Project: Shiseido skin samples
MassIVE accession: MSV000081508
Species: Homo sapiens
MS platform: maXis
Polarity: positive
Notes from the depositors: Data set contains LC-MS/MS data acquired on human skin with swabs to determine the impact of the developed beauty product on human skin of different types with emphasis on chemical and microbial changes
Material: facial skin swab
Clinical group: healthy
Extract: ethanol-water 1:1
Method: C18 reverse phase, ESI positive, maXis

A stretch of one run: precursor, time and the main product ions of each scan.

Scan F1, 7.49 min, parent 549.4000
m_z = [117.959,133.971,161.101,171.138,199.168,200.174,201.002,202.961,222.025,236.159,299.218,373.811,374.241,402.732,414.932,426.268,476.487,490.351,501.007,515.758,527.990,529.005,532.312,532.795,537.507,539.516,546.330,547.366];
y = [21,18,23,54,100,32,15,16,17,25,27,20,23,15,16,16,19,16,21,17,18,16,15,16,19,22,18,50];

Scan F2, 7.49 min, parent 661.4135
m_z = [198.996,307.946,312.179,327.291,339.211,344.860,351.144,351.814,369.252,412.258,464.248,472.104,485.258,544.808,567.238,569.350,587.366,588.383,622.151,629.320,629.385,630.400,634.548,640.695,641.416,643.247,659.434,661.417];
y = [9,12,7,7,6,9,6,4,10,5,6,4,6,8,9,7,11,13,11,5,79,43,4,7,8,7,96,100];

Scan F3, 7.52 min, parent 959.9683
m_z = [199.167,223.125,309.272,315.004,315.277,360.220,481.320,497.278,591.855,611.731,626.712,677.728,763.518,818.983,825.946,831.550,842.994,915.623,915.933,922.790,941.588,943.064,944.620,957.087,957.574,957.968,958.015,959.973];
y = [41,10,52,31,39,30,33,43,63,34,41,47,23,33,28,30,61,14,12,78,19,26,18,17,26,22,29,100];

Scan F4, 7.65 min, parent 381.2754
m_z = [151.168,248.830,251.174,327.855,371.829,376.753,381.276];
y = [5,19,16,10,18,3,100];

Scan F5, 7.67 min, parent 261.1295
m_z = [85.040,117.962,120.004,242.981];
y = [73,100,15,48];

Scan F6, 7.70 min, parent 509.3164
m_z = [155.140,192.937,214.129,223.130,248.921,264.152,283.257,327.219,375.175,379.161,397.113,428.351,431.321,441.008,506.810,509.314];
y = [25,5,28,16,22,23,16,11,11,20,18,16,15,15,14,100];

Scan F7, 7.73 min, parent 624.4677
m_z = [171.137,172.140,173.144,199.168,200.172,202.172,297.285,335.150,622.019,624.467];
y = [100,20,5,92,16,5,6,4,12,99];

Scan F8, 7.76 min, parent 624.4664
m_z = [162.920,171.138,173.150,184.884,189.112,199.168,200.083,245.210,263.076,278.898,297.282,311.290,312.300,341.240,353.286,361.215,415.980,418.727,456.264,527.336,547.460,587.119,591.496,609.585,621.346,622.032,622.339,624.469];
y = [15,33,7,10,14,48,12,14,14,8,83,93,14,7,18,19,10,13,9,13,11,11,8,11,14,60,11,100];

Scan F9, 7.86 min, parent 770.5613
m_z = [171.139,177.108,199.169,200.173,296.228,413.233,753.538,770.557];
y = [6,7,100,10,4,4,8,45];

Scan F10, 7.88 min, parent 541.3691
m_z = [87.041,177.109,181.003,326.108,329.282,433.383,460.759,484.190,539.379];
y = [74,100,86,72,69,44,74,75,17];

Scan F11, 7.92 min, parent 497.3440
m_z = [128.851,157.086,174.004,177.158,190.091,209.161,275.160,289.269,363.917,418.797,419.800,437.134,460.690,474.031,478.755,480.449,493.401,494.818,495.328,497.341];
y = [1,5,3,5,5,6,4,1,1,1,2,1,3,4,4,3,1,5,4,100];

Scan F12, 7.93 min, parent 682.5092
m_z = [171.135,199.141,199.171,200.179,201.175,240.021,255.223,263.166,265.103,265.257,311.208,316.988,383.171,419.345,428.342,522.407,537.317,569.392,577.741,597.967,603.397,618.928,634.575,635.363,665.491,667.532,679.701,682.501];
y = [13,10,100,11,8,14,8,8,7,7,7,8,8,7,8,8,7,10,9,7,12,8,6,6,12,6,7,34];
